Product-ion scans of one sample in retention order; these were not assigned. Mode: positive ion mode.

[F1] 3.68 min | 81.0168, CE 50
{46.013 110; 53.010 110; 65.993 171; 81.017 999}

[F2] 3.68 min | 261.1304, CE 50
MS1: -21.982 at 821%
{51.543 542; 55.841 558; 68.679 588; 81.493 683; 94.780 638; 100.196 622; 146.491 569; 201.671 560; 241.856 663; 261.132 999}

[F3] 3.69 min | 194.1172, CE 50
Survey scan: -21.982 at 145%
{78.993 862; 194.118 999}

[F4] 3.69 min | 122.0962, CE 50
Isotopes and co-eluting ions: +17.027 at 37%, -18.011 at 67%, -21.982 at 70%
{122.096 999}

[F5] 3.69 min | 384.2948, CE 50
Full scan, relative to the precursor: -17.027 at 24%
{246.876 999; 248.013 875; 292.109 683; 326.286 776}

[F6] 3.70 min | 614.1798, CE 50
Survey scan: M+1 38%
{465.105 24; 466.104 29; 480.123 53; 481.128 125; 482.143 31; 494.139 36; 495.145 400; 496.154 581; 555.166 621; 614.180 999}

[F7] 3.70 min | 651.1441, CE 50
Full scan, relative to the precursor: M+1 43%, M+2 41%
{482.121 193; 483.129 298; 497.143 386; 498.151 306; 541.138 205; 542.140 266; 557.165 325; 592.129 190; 615.168 999; 651.153 233}

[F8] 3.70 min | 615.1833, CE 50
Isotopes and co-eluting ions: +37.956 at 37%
{254.160 78; 329.753 89; 482.131 86; 495.145 96; 496.150 421; 497.156 715; 498.147 102; 556.170 684; 557.165 111; 615.184 999}

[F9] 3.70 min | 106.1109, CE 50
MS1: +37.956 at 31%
{46.037 42; 47.038 49; 60.081 147; 61.084 56; 106.112 999}

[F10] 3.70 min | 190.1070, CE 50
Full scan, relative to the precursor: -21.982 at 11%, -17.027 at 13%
{58.065 866; 59.073 999; 77.106 737; 101.998 703; 190.110 863}

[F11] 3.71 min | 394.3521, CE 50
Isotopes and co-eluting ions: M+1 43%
{85.911 599; 119.561 604; 228.416 691; 283.691 579; 394.346 999}

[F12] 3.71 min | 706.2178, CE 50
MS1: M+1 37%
{95.994 772; 300.042 999}

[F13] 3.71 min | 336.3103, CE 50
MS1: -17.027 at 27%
{57.570 824; 57.626 942; 70.806 919; 121.592 926; 177.596 999; 230.473 959; 242.997 836; 324.371 904}

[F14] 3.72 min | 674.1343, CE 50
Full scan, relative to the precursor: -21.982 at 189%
{117.985 610; 203.225 636; 311.117 615; 498.155 871; 509.286 611; 521.136 999; 554.532 687}

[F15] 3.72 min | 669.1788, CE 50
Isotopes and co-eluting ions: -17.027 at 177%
{84.943 504; 208.838 535; 230.974 613; 272.705 535; 498.153 999; 557.168 777; 590.154 503}

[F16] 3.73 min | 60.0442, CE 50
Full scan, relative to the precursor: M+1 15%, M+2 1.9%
{42.034 15; 43.018 348; 60.044 999}

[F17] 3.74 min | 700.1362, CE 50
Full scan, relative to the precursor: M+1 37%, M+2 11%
{73.991 824; 74.958 999; 77.886 879; 105.973 849; 617.169 952}

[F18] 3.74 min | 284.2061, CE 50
{91.807 999}

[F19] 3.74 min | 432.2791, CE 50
{65.865 796; 69.027 936; 89.060 947; 106.288 999; 125.654 817; 146.975 956; 155.757 972; 164.542 827}

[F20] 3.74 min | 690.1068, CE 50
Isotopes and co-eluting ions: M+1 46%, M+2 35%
{276.760 326; 310.677 345; 493.179 323; 498.145 652; 557.157 551; 591.850 378; 616.175 999}

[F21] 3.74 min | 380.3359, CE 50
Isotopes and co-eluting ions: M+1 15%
{64.302 863; 142.385 999}

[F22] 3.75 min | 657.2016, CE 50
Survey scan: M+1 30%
{119.426 999; 125.806 906; 150.924 804}

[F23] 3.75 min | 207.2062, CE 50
{54.359 707; 83.625 746; 90.909 999}

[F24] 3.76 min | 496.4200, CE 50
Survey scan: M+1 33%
{77.770 957; 138.689 876; 183.787 999}

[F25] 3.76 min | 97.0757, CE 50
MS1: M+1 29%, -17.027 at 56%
{55.000 160; 78.018 174; 82.913 152; 95.096 163; 97.076 999}

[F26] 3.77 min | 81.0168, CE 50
{44.864 134; 45.100 105; 45.857 142; 48.776 123; 59.251 118; 72.682 135; 81.017 999}

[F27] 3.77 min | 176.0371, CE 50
{40.685 920; 67.616 999; 72.236 831; 86.156 928; 88.228 902}

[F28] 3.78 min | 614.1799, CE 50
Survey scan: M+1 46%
{445.341 29; 465.103 27; 466.108 54; 467.116 26; 480.120 65; 481.132 117; 495.147 371; 496.154 626; 555.167 658; 614.180 999}

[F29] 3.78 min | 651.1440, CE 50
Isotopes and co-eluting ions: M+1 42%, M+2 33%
{482.120 227; 483.126 373; 497.142 342; 498.145 360; 541.131 200; 542.138 266; 557.159 351; 592.133 155; 615.169 999; 651.146 250}

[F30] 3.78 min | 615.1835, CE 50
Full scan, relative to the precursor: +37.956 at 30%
{96.915 82; 110.926 89; 482.128 158; 495.143 107; 496.152 532; 497.155 764; 498.150 115; 556.168 663; 557.172 122; 615.181 999}

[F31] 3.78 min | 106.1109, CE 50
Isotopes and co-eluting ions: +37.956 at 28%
{47.038 57; 60.081 181; 61.084 45; 102.986 29; 106.112 999}

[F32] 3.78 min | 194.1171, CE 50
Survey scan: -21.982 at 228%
{45.461 377; 62.870 382; 110.176 407; 122.967 384; 135.044 999; 138.594 418; 144.774 384}

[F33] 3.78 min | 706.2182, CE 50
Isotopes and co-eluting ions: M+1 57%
{80.971 639; 498.145 707; 557.162 972; 583.954 741; 616.176 999}

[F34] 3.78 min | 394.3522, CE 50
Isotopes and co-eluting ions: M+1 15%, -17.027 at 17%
{50.905 821; 90.016 973; 347.181 903; 365.235 960; 394.350 999}

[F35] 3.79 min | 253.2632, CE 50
{60.593 214; 168.317 222; 169.706 220; 253.263 999}

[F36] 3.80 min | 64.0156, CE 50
{42.650 999; 44.560 936; 61.730 988}

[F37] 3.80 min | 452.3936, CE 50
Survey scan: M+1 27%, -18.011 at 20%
{54.918 965; 83.006 985; 89.060 999; 117.981 901}

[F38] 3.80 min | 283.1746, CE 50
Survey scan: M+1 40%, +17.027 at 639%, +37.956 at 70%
{57.051 840; 74.874 948; 89.060 999; 119.968 999}

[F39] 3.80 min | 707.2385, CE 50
{80.875 999; 91.943 714; 178.095 746; 480.772 776}

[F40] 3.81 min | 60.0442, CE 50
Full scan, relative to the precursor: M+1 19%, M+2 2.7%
{42.034 13; 43.018 376; 60.044 999}

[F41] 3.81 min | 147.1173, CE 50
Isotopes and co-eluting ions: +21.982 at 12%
{45.033 110; 60.081 223; 64.927 120; 88.044 112; 123.965 192; 147.117 999}

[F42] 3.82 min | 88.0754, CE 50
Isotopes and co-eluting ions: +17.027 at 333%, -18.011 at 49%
{70.065 406; 88.076 999}

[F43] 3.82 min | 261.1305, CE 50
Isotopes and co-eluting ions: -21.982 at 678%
{117.183 510; 261.133 999}

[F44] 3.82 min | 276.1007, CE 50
{50.676 828; 61.983 999; 78.954 805; 84.546 787; 99.414 980; 153.297 926; 164.136 921}

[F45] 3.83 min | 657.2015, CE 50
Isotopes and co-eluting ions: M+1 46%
{113.073 592; 132.312 642; 387.964 999}

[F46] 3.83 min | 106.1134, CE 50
{47.038 65; 60.081 230; 61.084 75; 73.948 44; 92.879 41; 106.112 999}

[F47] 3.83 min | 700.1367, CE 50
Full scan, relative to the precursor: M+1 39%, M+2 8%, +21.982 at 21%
{75.342 976; 133.473 999; 134.447 766; 136.898 864; 422.169 880}

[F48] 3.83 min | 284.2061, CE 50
{78.807 981; 214.791 950; 256.014 999}

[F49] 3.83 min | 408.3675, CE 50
{72.383 967; 83.011 999}

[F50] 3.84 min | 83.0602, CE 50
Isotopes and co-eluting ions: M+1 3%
{42.034 999; 83.060 105}

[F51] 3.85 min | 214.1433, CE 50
{52.463 310; 58.303 418; 66.899 331; 142.200 351; 181.941 324; 214.144 999}

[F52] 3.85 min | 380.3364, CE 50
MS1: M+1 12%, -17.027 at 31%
{94.610 754; 102.317 805; 113.934 815; 174.576 778; 184.550 780; 222.838 999; 228.427 857; 257.382 836}

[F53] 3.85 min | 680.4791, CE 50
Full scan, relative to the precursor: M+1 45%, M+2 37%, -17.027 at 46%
{88.895 799; 96.892 787; 149.835 712; 383.413 943; 528.931 999; 531.335 983}

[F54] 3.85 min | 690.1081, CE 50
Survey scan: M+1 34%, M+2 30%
{86.359 510; 145.252 492; 498.148 504; 557.160 999; 616.175 833}

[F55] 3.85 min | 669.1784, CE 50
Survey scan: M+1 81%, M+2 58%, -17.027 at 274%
{79.402 442; 94.197 401; 170.983 410; 283.547 495; 616.176 999}

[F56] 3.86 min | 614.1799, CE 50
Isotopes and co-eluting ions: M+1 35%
{142.069 25; 391.897 24; 466.107 24; 480.120 61; 481.129 99; 495.147 312; 496.154 528; 555.166 551; 600.893 29; 614.181 999}

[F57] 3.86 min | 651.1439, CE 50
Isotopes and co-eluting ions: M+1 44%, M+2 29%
{482.120 380; 483.123 554; 497.141 474; 498.152 606; 541.132 289; 542.140 306; 557.161 498; 615.170 999; 616.181 194; 651.148 375}

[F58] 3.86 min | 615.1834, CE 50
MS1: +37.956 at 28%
{481.130 144; 482.131 170; 495.136 107; 496.151 645; 497.154 730; 498.150 156; 555.168 121; 556.170 883; 557.162 155; 615.180 999}

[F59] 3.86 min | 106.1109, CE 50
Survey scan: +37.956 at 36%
{52.027 52; 58.145 54; 60.081 110; 64.594 47; 71.846 56; 92.343 48; 106.112 999}

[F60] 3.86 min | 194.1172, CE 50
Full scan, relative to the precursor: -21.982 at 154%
{58.065 412; 103.865 312; 114.032 339; 135.044 999; 194.117 749}

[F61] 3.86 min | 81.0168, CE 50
{58.312 135; 58.619 122; 65.994 210; 81.017 999}

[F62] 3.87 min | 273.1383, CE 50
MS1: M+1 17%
{167.073 542; 180.081 999; 185.022 502; 273.136 551}

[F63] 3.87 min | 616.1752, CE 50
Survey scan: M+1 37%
{467.096 20; 468.102 48; 481.111 22; 482.118 71; 483.126 114; 496.134 30; 497.142 388; 498.149 640; 557.162 632; 616.175 999}

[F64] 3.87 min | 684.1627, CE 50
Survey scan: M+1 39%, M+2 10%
{216.757 197; 521.136 999; 594.168 641; 657.186 197}

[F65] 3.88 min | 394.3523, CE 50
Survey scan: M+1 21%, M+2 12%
{113.629 884; 134.097 999}

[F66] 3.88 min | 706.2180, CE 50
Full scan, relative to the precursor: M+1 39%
{87.047 639; 450.539 560; 485.474 746; 497.135 715; 498.148 723; 546.978 646; 557.162 999; 616.178 991; 679.499 605}

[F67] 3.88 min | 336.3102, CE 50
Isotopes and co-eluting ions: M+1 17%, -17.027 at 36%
{53.380 856; 53.585 988; 53.762 827; 67.589 834; 94.826 898; 223.716 916; 243.226 945; 319.853 999; 331.895 856}

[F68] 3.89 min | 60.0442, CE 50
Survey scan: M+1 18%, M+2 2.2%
{42.034 12; 43.018 364; 60.044 999}

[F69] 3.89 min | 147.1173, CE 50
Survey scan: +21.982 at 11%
{45.033 143; 60.081 256; 64.927 263; 94.114 112; 123.964 238; 147.118 999}

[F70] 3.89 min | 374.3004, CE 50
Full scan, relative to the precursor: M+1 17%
{62.924 979; 115.971 890; 156.907 999; 192.076 898}

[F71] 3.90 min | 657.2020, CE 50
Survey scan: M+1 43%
{89.973 968; 94.866 898; 146.015 825; 152.036 809; 292.075 919; 335.880 897; 437.146 836; 473.024 999}

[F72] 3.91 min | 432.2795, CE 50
{74.694 999; 105.283 947; 277.519 917}

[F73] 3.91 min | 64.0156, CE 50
{47.657 801; 47.812 855; 59.628 999}

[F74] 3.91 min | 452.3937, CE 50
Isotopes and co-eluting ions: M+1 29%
{52.843 620; 70.144 609; 70.149 719; 70.542 616; 75.358 640; 89.059 999; 107.236 711; 122.145 744; 420.510 630}

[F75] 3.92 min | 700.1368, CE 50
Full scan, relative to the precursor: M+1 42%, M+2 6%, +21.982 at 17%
{100.278 799; 100.454 891; 114.996 870; 166.430 999; 254.220 798; 387.565 764}

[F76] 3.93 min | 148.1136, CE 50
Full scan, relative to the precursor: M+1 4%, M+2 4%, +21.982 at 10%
{45.033 133; 60.081 268; 85.016 58; 89.041 90; 148.114 999}

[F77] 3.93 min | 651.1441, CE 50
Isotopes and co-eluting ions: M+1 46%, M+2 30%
{482.119 203; 483.126 349; 497.140 551; 498.148 411; 541.133 198; 542.139 221; 557.158 441; 592.132 181; 615.167 999; 651.148 240}

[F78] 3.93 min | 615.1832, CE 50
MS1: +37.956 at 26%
{481.125 114; 482.135 118; 495.152 85; 496.151 480; 497.157 720; 498.149 111; 555.172 90; 556.171 699; 557.159 127; 615.184 999}

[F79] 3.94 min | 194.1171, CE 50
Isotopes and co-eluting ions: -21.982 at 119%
{58.065 272; 107.049 220; 135.044 999; 194.118 706}

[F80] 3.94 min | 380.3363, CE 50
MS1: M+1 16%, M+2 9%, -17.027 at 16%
{50.417 940; 55.227 960; 56.631 904; 60.724 918; 121.284 940; 145.466 907; 153.734 897; 184.244 999; 210.423 969; 245.740 913}

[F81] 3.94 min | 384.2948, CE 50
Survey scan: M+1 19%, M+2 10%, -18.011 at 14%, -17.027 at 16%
{59.049 999; 72.674 678; 73.340 756; 79.865 697; 94.313 780; 152.623 730; 175.105 734; 175.126 720}

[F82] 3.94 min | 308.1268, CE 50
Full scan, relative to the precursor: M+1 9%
{66.806 842; 84.515 997; 84.521 887; 137.963 885; 156.288 883; 175.360 999}

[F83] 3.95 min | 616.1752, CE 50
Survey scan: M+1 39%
{467.095 20; 468.102 44; 481.110 23; 482.118 70; 483.126 115; 496.134 33; 497.141 414; 498.149 637; 557.162 648; 616.175 999}

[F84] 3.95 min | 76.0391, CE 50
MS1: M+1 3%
{64.782 213; 76.039 999}

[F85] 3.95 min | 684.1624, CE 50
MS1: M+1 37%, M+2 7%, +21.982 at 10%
{82.897 218; 160.993 239; 235.965 239; 442.780 225; 521.143 999; 594.169 588; 612.181 369}

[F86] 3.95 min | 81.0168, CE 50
{40.557 140; 41.470 115; 46.074 107; 65.993 222; 78.524 116; 81.017 999}

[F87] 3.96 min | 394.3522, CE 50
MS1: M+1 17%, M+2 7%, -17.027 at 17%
{55.369 722; 89.060 999; 134.097 604; 323.259 606}

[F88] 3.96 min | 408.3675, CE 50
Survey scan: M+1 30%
{54.908 843; 69.043 896; 155.974 856; 182.959 875; 223.271 999; 286.149 873; 393.420 854}

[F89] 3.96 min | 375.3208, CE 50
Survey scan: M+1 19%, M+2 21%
{56.299 734; 58.804 703; 60.759 886; 61.193 999; 88.540 800; 105.059 730; 285.833 858}

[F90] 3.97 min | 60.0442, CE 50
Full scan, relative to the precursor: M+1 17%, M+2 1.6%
{42.034 13; 43.018 356; 60.044 999}

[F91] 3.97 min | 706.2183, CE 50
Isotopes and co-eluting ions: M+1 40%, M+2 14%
{79.036 327; 204.253 325; 217.750 342; 498.146 505; 557.165 999; 616.177 847}

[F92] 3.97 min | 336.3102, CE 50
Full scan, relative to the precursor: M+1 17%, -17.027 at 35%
{62.082 796; 70.997 790; 91.806 799; 147.368 999; 169.244 729; 241.546 840}

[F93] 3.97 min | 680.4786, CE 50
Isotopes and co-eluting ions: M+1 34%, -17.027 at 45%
{169.893 878; 200.051 884; 305.048 871; 357.865 859; 495.261 939; 497.546 976; 506.255 999}

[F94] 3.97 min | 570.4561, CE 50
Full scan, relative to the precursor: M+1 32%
{89.060 910; 192.389 822; 246.379 796; 418.622 832; 561.141 999}

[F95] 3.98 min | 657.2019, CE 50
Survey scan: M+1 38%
{76.838 784; 162.479 833; 198.976 985; 493.478 999}

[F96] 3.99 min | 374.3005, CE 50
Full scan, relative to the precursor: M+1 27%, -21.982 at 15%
{59.716 999; 72.243 686; 78.972 695; 89.754 741; 91.723 789; 94.537 918; 361.733 804}

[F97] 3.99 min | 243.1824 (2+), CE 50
{52.600 384; 59.619 392; 59.711 415; 60.333 505; 102.092 999; 104.590 458; 149.284 415; 158.259 504; 199.249 395; 432.472 507}

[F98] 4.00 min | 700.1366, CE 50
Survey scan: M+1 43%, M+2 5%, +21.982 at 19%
{536.317 999; 545.795 974}

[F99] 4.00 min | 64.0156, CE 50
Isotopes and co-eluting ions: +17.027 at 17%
{59.325 999}

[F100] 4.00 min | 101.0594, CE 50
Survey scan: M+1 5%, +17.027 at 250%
{55.054 580; 55.082 560; 59.060 999; 70.065 617}

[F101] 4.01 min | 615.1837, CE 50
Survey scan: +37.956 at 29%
{482.134 108; 483.134 75; 495.143 93; 496.151 376; 497.155 613; 498.150 85; 555.164 69; 556.169 626; 557.164 65; 615.183 999}

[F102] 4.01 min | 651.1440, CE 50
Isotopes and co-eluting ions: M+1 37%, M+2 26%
{481.111 178; 482.119 254; 483.125 438; 497.138 485; 498.151 425; 541.133 185; 542.141 285; 557.163 536; 615.169 999; 651.145 318}

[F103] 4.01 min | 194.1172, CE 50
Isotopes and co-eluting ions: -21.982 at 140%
{58.065 300; 135.044 999; 142.819 218; 194.118 694}

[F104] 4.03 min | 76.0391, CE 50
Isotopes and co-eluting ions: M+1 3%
{46.083 363; 76.039 999}

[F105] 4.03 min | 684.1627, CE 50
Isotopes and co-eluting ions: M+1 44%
{77.954 207; 92.876 197; 135.854 188; 137.144 201; 521.139 999; 579.147 227; 594.170 610}

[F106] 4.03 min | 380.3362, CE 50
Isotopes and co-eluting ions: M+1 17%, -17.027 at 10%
{88.112 961; 96.952 958; 97.852 917; 141.032 913; 148.148 964; 311.136 999; 347.688 980}

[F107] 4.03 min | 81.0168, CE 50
{44.667 151; 66.846 148; 77.600 152; 81.017 999}

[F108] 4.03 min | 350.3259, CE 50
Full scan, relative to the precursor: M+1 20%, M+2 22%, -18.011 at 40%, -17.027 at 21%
{83.078 999; 162.378 960; 262.096 998}

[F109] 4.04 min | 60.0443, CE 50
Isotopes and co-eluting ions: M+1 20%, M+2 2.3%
{42.034 12; 43.018 366; 60.044 999}

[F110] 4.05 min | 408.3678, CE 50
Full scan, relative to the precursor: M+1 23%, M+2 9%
{73.118 923; 78.436 972; 87.994 959; 94.298 999}

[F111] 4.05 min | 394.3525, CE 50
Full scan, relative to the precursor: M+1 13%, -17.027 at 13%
{51.090 713; 57.907 786; 71.691 999; 82.200 780; 117.005 794; 211.408 830; 238.499 803; 335.393 710}

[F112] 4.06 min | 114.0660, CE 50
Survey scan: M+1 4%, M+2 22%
{44.049 988; 114.066 999}

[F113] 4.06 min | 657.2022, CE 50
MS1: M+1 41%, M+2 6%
{96.147 799; 102.358 843; 146.894 999; 151.372 782}

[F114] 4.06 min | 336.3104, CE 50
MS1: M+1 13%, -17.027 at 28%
{52.071 908; 54.421 999; 64.716 934; 122.792 939}

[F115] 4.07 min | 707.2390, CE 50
{113.874 925; 121.890 749; 130.039 796; 401.302 933; 558.168 822; 617.180 999}

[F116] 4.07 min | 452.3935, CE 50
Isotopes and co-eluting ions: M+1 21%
{50.428 593; 88.662 568; 89.060 999; 92.250 707; 106.818 509; 123.318 551; 209.353 567; 355.297 576}

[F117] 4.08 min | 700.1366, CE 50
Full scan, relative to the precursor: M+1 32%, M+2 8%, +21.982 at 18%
{235.331 908; 298.770 999; 449.006 909; 471.358 891}

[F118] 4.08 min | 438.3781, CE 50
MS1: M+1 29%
{56.230 516; 80.740 447; 89.060 999; 94.415 436; 194.338 443}

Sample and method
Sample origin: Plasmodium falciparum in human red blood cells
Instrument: Thermo Orbitrap Exploris 240
Health: infected
Time: 12 h
Treatment: vehicle (DMSO)
Material: red blood cells
Strain: PfD7-GFP
Run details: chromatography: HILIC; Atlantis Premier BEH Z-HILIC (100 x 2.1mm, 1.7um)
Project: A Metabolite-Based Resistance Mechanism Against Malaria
